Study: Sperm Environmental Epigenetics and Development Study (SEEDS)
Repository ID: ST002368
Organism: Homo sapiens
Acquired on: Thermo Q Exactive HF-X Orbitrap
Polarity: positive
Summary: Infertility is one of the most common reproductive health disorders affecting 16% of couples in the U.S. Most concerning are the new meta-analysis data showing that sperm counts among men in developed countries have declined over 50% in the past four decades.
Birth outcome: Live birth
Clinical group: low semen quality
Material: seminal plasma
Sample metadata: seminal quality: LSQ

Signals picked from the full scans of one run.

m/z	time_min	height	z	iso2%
157.1013	9.95	3.2e6	-	-
187.1118	9.95	3.2e6	-	-
107.0856	9.95	3.1e6	-	-
235.1329	9.95	3.0e6	-	-
107.0492	9.95	3.0e6	-	-
221.1536	9.95	2.9e6	-	-
93.0700	9.95	2.8e6	-	-
185.1326	9.95	2.7e6	-	-
429.1580	9.95	2.7e6	-	-
207.1380	9.95	2.6e6	-	-
397.1965	9.95	2.6e6	-	-
133.1013	9.95	2.5e6	-	-
109.0649	9.95	2.4e6	-	-
173.1326	9.95	2.4e6	-	-
255.1743	9.95	2.4e6	-	-
147.0805	9.95	2.3e6	-	-
121.0649	9.95	2.2e6	-	-
135.1169	9.95	2.2e6	-	-
115.0543	9.95	2.1e6	-	-
203.1431	9.95	2.1e6	-	-
193.1224	9.95	2.1e6	-	-
161.0962	9.95	2.0e6	-	-
145.0649	9.95	2.0e6	-	-
133.0649	9.95	1.9e6	-	-
191.1065	9.95	1.7e6	-	-
85.0649	9.95	1.7e6	-	-
123.0806	9.95	1.7e6	-	-
424.1648	9.95	1.5e6	-	-
488.2986	9.95	1.5e6	2	-
159.0805	9.95	1.5e6	-	-
177.1275	9.95	1.4e6	-	-
173.0960	9.95	1.4e6	-	-
149.0962	9.95	1.4e6	-	-
169.1012	9.95	1.3e6	-	-
514.2804	9.95	1.0e6	-	-
111.0806	9.95	9.9e5	-	-
125.0962	9.95	9.3e5	-	-
471.2571	9.96	8.4e6	-	-
200.1645	9.96	3.5e6	-	-
94.0414	9.96	3.5e6	-	-
435.3218	9.96	3.1e6	2	-
429.1752	9.96	1.7e6	-	-
95.0492	9.96	1.3e6	-	-
449.2646	9.99	8.0e6	-	-
339.1777	9.99	5.0e6	-	-
254.1726	9.99	3.7e6	-	-
420.2745	9.99	2.2e6	-	-
222.1465	9.99	2.0e6	-	-
259.1729	9.99	1.3e6	-	-
366.2024	10.01	8.2e5	-	-
378.2638	10.03	7.5e6	1	-
421.2221	10.03	7.2e6	1	-
299.1101	10.03	3.5e6	-	-
461.2146	10.03	3.4e6	-	-
195.0993	10.03	3.1e6	-	-
403.2115	10.03	3.1e6	-	-
496.2695	10.03	1.9e6	-	-
399.2142	10.03	8.9e5	-	-
373.1985	10.06	1.8e7	1	-
134.1176	10.06	1.1e7	-	-
217.1587	10.06	2.8e6	-	-
203.0526	10.06	1.7e6	-	-
443.2042	10.06	1.3e6	-	-
283.1903	10.08	1.9e7	-	-
281.1747	10.08	1.5e7	-	-
221.1537	10.08	8.1e6	-	-
470.2540	10.08	6.9e6	-	-
131.0857	10.08	5.7e6	-	-
187.1482	10.08	4.8e6	-	-
117.0911	10.08	4.7e6	1	-
105.0700	10.08	4.0e6	-	-
203.1431	10.08	3.5e6	-	-
117.0700	10.08	2.5e6	-	-
161.1326	10.08	2.2e6	-	-
272.1624	10.08	1.3e6	-	-
115.0543	10.08	1.3e6	-	-
191.1065	10.08	1.2e6	-	-
380.2795	10.10	2.6e6	-	-
371.1828	10.13	1.3e7	1	-
331.1902	10.13	8.1e6	1	-
509.3338	10.13	5.5e6	-	-
387.1777	10.13	2.4e6	-	-
586.3017	10.13	1.6e6	-	-
646.1304	10.13	1.2e6	-	-
347.1840	10.13	1.1e6	-	-
463.2803	10.15	2.2e7	1	-
423.2378	10.15	5.8e6	-	-
463.2304	10.15	5.0e6	-	-
359.2216	10.15	4.2e6	-	-
387.2165	10.15	2.3e6	-	-
532.2674	10.15	2.1e6	-	-
807.6630	10.15	1.9e6	-	-
341.2111	10.15	1.6e6	-	-
552.2810	10.15	1.4e6	-	-
807.4117	10.15	1.3e6	2	-
237.1097	10.15	1.3e6	-	-
646.3314	10.15	1.2e6	-	-
807.1606	10.15	9.6e5	1	-
646.5325	10.15	8.8e5	-	-
118.1227	10.18	2.2e7	-	-
422.2538	10.18	1.7e7	1	-
353.2322	10.18	1.3e7	1	-
335.2216	10.18	7.5e6	1	-
299.2005	10.18	6.4e6	1	-
409.1899	10.18	2.7e6	-	-
443.2291	10.18	2.2e6	-	-
263.2005	10.18	1.6e6	-	-
425.1622	10.18	8.9e5	-	-
289.2161	10.18	8.8e5	-	-
500.3010	10.20	2.2e6	-	-
213.1098	10.20	1.1e6	-	-
490.2914	10.23	5.1e6	-	-
207.1356	10.23	4.9e6	-	-
132.9584	10.25	1.2e7	1	-
458.2303	10.25	8.6e6	-	-
134.9966	10.25	7.5e6	-	-
321.1672	10.25	6.0e6	-	-
263.1642	10.25	2.5e6	-	-
281.1748	10.25	1.7e6	-	-
161.9814	10.25	1.6e6	-	-
151.0053	10.28	1.6e7	-	-
317.2111	10.28	8.2e6	1	-
463.2805	10.28	4.4e6	-	-
860.6340	10.28	3.8e6	-	-
860.8345	10.28	3.6e6	-	-
860.4332	10.28	2.8e6	1	-
438.3215	10.28	2.1e6	-	-
225.1098	10.28	2.1e6	-	-
861.2358	10.28	1.6e6	-	-
860.2327	10.28	1.5e6	-	-
375.2142	10.30	1.6e7	1	-
424.2695	10.30	1.3e7	-	-
465.2962	10.30	1.0e7	-	-
498.2854	10.30	6.3e6	1	-
861.0353	10.30	1.8e6	-	-
442.2260	10.33	7.3e6	1	-
464.2081	10.33	4.7e6	-	-
432.2746	10.33	2.3e6	-	-
392.2430	10.35	2.2e7	1	-
405.2247	10.35	1.4e7	1	-
406.2588	10.35	2.7e6	-	-
179.1043	10.35	1.2e6	-	-
421.2221	10.38	5.2e6	1	-
365.2321	10.38	4.3e6	-	-
443.2041	10.38	2.8e6	-	-
496.2695	10.38	2.6e6	1	-
421.1896	10.38	1.8e6	-	-
427.1597	10.38	1.3e6	-	-
864.4898	10.38	1.1e6	-	-
279.1743	10.40	1.4e7	1	-
405.1359	10.40	9.9e6	1	63
213.1274	10.40	9.5e6	-	-
395.1805	10.40	8.9e6	1	-
418.1435	10.40	8.5e6	-	-
83.2999	10.40	7.9e6	-	-
93.2979	10.40	7.8e6	-	-
231.1379	10.40	7.7e6	-	-
387.1253	10.40	7.3e6	-	-
255.1378	10.40	6.9e6	-	-
217.1223	10.40	5.2e6	1	-
93.2989	10.40	4.7e6	-	-
83.3007	10.40	4.5e6	-	-
185.0962	10.40	4.3e6	-	-
201.1274	10.40	4.1e6	-	-
449.2646	10.40	4.0e6	-	-
171.0805	10.40	3.9e6	-	-
129.0700	10.40	3.9e6	-	-
386.1172	10.40	3.8e6	-	-
203.1065	10.40	3.5e6	-	-
91.0543	10.40	3.5e6	-	-
219.1380	10.40	3.2e6	-	-
128.0622	10.40	3.2e6	-	-
173.0962	10.40	3.1e6	-	-
269.1898	10.40	2.7e6	-	-
435.1690	10.40	2.7e6	-	-
199.1118	10.40	2.7e6	-	-
403.2114	10.40	2.6e6	-	-
409.1317	10.40	2.5e6	-	-
133.0649	10.40	2.3e6	-	-
171.1169	10.40	2.2e6	-	-
187.1118	10.40	2.1e6	-	-
115.0543	10.40	2.0e6	-	-
105.0700	10.40	2.0e6	-	-
191.1065	10.40	2.0e6	-	-
287.2004	10.40	2.0e6	-	-
159.0805	10.40	1.9e6	-	-
131.0857	10.40	1.9e6	-	-
145.0649	10.40	1.8e6	-	-
157.1013	10.40	1.7e6	-	-
169.1012	10.40	1.7e6	-	-
436.1543	10.40	1.7e6	-	-
117.0700	10.40	1.7e6	-	-
145.1013	10.40	1.7e6	-	-
385.2008	10.40	1.6e6	-	-
161.0961	10.40	1.4e6	-	-
404.1281	10.40	1.4e6	-	-
185.1326	10.40	1.4e6	-	-
159.1169	10.40	1.4e6	-	-
189.1274	10.40	1.3e6	-	-
75.0441	10.40	1.3e6	-	-
427.3246	10.40	1.3e6	2	-
94.0414	10.40	1.3e6	-	-
121.0649	10.40	1.2e6	-	-
357.2248	10.40	1.2e6	-	-
109.0649	10.40	1.2e6	-	-
807.4122	10.40	1.1e6	2	-
119.0857	10.40	9.3e5	-	-
646.1303	10.40	8.9e5	-	-
287.1641	10.40	8.5e5	-	-
135.0805	10.40	8.3e5	-	-
404.2797	10.43	1.2e6	-	-
807.6622	10.43	1.2e6	-	-
466.2801	10.45	2.0e7	-	-
398.2613	10.45	2.3e6	2	-
445.2448	10.45	1.0e6	-	-
181.1224	10.45	8.2e5	-	-
196.0030	10.47	2.2e7	1	-
436.2696	10.47	2.9e6	-	-
241.1410	10.47	2.4e6	-	-
193.1201	10.47	2.3e6	-	-
209.1149	10.47	1.7e6	-	-
421.2561	10.50	9.2e6	-	-
237.1598	10.50	7.1e6	2	-
323.1828	10.50	6.8e6	-	-
345.2423	10.50	4.6e6	-	-
223.1567	10.50	3.1e6	2	-
263.1642	10.50	2.6e6	-	-
245.1537	10.50	2.3e6	-	-
339.1778	10.50	2.2e6	-	-
281.1748	10.50	1.4e6	-	-
88.9911	10.50	9.8e5	-	-
347.1828	10.53	3.4e6	-	-
586.3017	10.55	3.7e6	1	-
438.2851	10.55	1.9e6	-	-
588.3180	10.55	1.7e6	-	-
443.2042	10.58	1.7e7	-	-
359.2216	10.58	1.6e7	-	-
408.2746	10.58	1.5e7	1	-
341.2111	10.58	9.2e6	-	-
236.0716	10.58	9.2e6	-	-
403.2116	10.58	8.6e6	-	-
421.2222	10.58	7.7e6	1	-
377.2317	10.58	6.6e6	1	-
214.0897	10.58	6.6e6	-	-
463.2804	10.58	4.4e6	1	-
385.2010	10.58	3.0e6	-	-
314.2325	10.58	2.6e6	-	-
389.1934	10.58	1.5e6	-	-
405.2248	10.60	7.9e6	1	-
246.2428	10.60	5.9e6	-	-
424.2694	10.60	3.8e6	-	-
465.2962	10.60	3.0e6	-	-
297.1849	10.60	2.6e6	-	-
460.2461	10.60	1.1e6	-	-
393.2248	10.60	1.1e6	-	-
180.1020	10.60	1.1e6	-	-
378.2640	10.60	1.1e6	-	-
273.1848	10.63	6.9e6	1	-
349.1985	10.63	6.1e6	1	-
305.1722	10.63	4.3e6	-	-
291.1954	10.63	3.6e6	-	-
247.1693	10.63	3.0e6	-	-
265.1799	10.63	1.7e6	-	-
309.2062	10.63	1.6e6	-	-
394.2588	10.65	1.1e7	1	-
391.1791	10.65	9.8e6	1	-
257.1536	10.65	6.2e6	-	-
353.2321	10.65	5.6e6	1	-
289.2161	10.65	4.3e6	-	-
271.2056	10.65	4.1e6	-	-
389.1411	10.65	3.5e6	-	-
275.1641	10.65	3.4e6	-	-
347.1829	10.65	3.3e6	-	-
423.2054	10.65	3.1e6	-	-
271.1692	10.65	2.8e6	-	-
397.1964	10.65	2.2e6	-	-
281.1900	10.65	2.2e6	-	-
93.8018	10.65	2.0e6	-	-
307.1904	10.65	2.0e6	-	-
229.1587	10.65	1.7e6	-	-
131.0857	10.65	1.5e6	-	-
105.0700	10.65	1.5e6	-	-
301.2161	10.65	1.5e6	-	-
117.0700	10.65	1.4e6	-	-
319.2266	10.65	1.3e6	-	-
201.1275	10.65	1.1e6	-	-
129.0700	10.65	1.0e6	-	-
451.2804	10.65	9.9e5	-	-
115.0543	10.65	8.2e5	-	-
275.2005	10.67	2.3e7	-	-
422.2537	10.67	1.3e7	1	-
520.2674	10.67	7.8e6	-	-
159.1170	10.67	4.4e6	-	-
177.1275	10.67	3.4e6	-	-
231.1744	10.67	1.1e6	-	-
466.2802	10.69	6.6e6	-	-
337.2372	10.69	2.1e6	-	-
194.0077	10.69	1.5e6	-	-
406.2588	10.72	1.1e7	-	-
419.2404	10.72	6.0e6	-	-
464.2645	10.72	5.6e6	1	-
225.1097	10.72	2.9e6	-	-
411.2354	10.72	2.5e6	-	-
343.2267	10.72	2.4e6	-	-
249.1849	10.72	1.6e6	-	-
379.2478	10.72	1.5e6	-	-
394.2588	10.74	1.1e7	1	-
391.2091	10.74	6.3e6	1	-
392.2431	10.74	4.9e6	-	-
365.1934	10.74	3.4e6	-	-
490.3166	10.74	1.1e6	-	-
486.2714	10.77	9.6e6	1	4
407.2405	10.77	3.5e6	-	-
367.2091	10.79	1.6e6	-	-
391.1792	10.82	1.3e7	1	-
424.2694	10.82	4.4e6	-	-
407.1518	10.82	3.8e6	-	-
397.1963	10.82	3.1e6	-	-
271.2057	10.82	3.0e6	-	-
445.2199	10.82	2.8e6	-	-
275.1641	10.82	2.8e6	-	-
257.1535	10.82	2.6e6	-	-
404.2796	10.82	2.3e6	-	-
289.2162	10.82	2.2e6	-	-
409.1521	10.82	2.0e6	-	-
423.2378	10.82	2.0e6	-	-
275.2006	10.82	1.8e6	-	-
349.2374	10.82	1.7e6	-	-
331.2267	10.82	1.6e6	-	-
93.8018	10.82	1.5e6	-	-
301.1410	10.82	1.1e6	-	-
406.1441	10.82	1.1e6	-	-
347.1829	10.84	1.9e7	1	-
307.1904	10.84	6.7e6	1	-
289.1798	10.84	6.7e6	-	-
271.1693	10.84	2.4e6	-	-
261.1849	10.84	1.5e6	-	-
221.1149	10.84	1.1e6	-	-
394.2589	10.87	1.1e7	-	-
446.2903	10.87	5.7e6	1	-
420.2746	10.87	5.1e6	-	-
303.1566	10.87	4.4e6	-	-
154.9558	10.87	2.5e6	-	-
263.1643	10.87	1.9e6	-	-
245.1537	10.87	1.7e6	-	-
168.0081	10.87	1.6e6	-	-
393.2247	10.89	1.1e7	-	-
487.2554	10.89	9.3e6	-	-
353.2321	10.89	5.9e6	-	-
442.2259	10.89	4.7e6	-	-
436.2695	10.89	4.2e6	-	-
488.2870	10.89	2.9e6	-	-
139.0548	10.89	2.2e6	-	-
464.2080	10.89	2.1e6	-	-
405.2257	10.89	2.1e6	-	-
469.2448	10.89	1.8e6	-	-
413.2510	10.89	1.5e6	-	-
432.2746	10.89	1.3e6	-	-
411.7487	10.89	1.1e6	-	-
223.1305	10.89	1.0e6	-	-
163.1119	10.89	9.8e5	-	-
217.0159	10.89	9.7e5	-	-
237.1097	10.89	9.5e5	-	-
448.3058	10.89	9.2e5	-	-
156.9529	10.89	9.1e5	-	-
500.3009	10.92	1.6e7	1	-
241.1410	10.92	5.9e6	-	-
309.2060	10.94	1.8e7	-	-
291.1954	10.94	1.4e7	-	-
419.2405	10.94	1.2e7	-	-
273.1848	10.94	1.1e7	-	-
361.2372	10.94	5.3e6	-	-
343.2267	10.94	3.9e6	-	-
351.2142	10.94	3.7e6	-	-
209.1149	10.94	3.4e6	-	-
379.2480	10.94	3.1e6	1	-
187.1330	10.94	2.1e6	-	-
516.2962	10.94	1.8e6	-	-
325.2163	10.94	1.8e6	-	-
247.1693	10.94	1.3e6	-	-
398.2614	10.99	2.4e6	-	-
268.1883	10.99	2.1e6	-	-
389.2561	10.99	1.7e6	-	-
319.2268	10.99	1.3e6	-	-
644.3549	10.99	1.2e6	-	-
135.1210	10.99	9.3e5	-	-
360.2533	11.02	4.5e6	-	-
421.2697	11.02	2.4e6	2	-
525.2326	11.02	1.2e6	-	-
480.2748	11.05	1.5e6	-	-
179.1044	11.07	2.4e6	-	-
421.2566	11.07	1.3e6	-	-
196.0030	11.10	2.3e7	1	-
151.0054	11.10	1.8e7	1	-
173.0289	11.10	1.6e7	-	-
471.2605	11.10	9.2e6	-	-
84.9598	11.10	7.7e6	-	-
134.9966	11.10	7.0e6	-	-
163.1119	11.10	3.3e6	-	-
393.2247	11.10	2.6e6	-	-
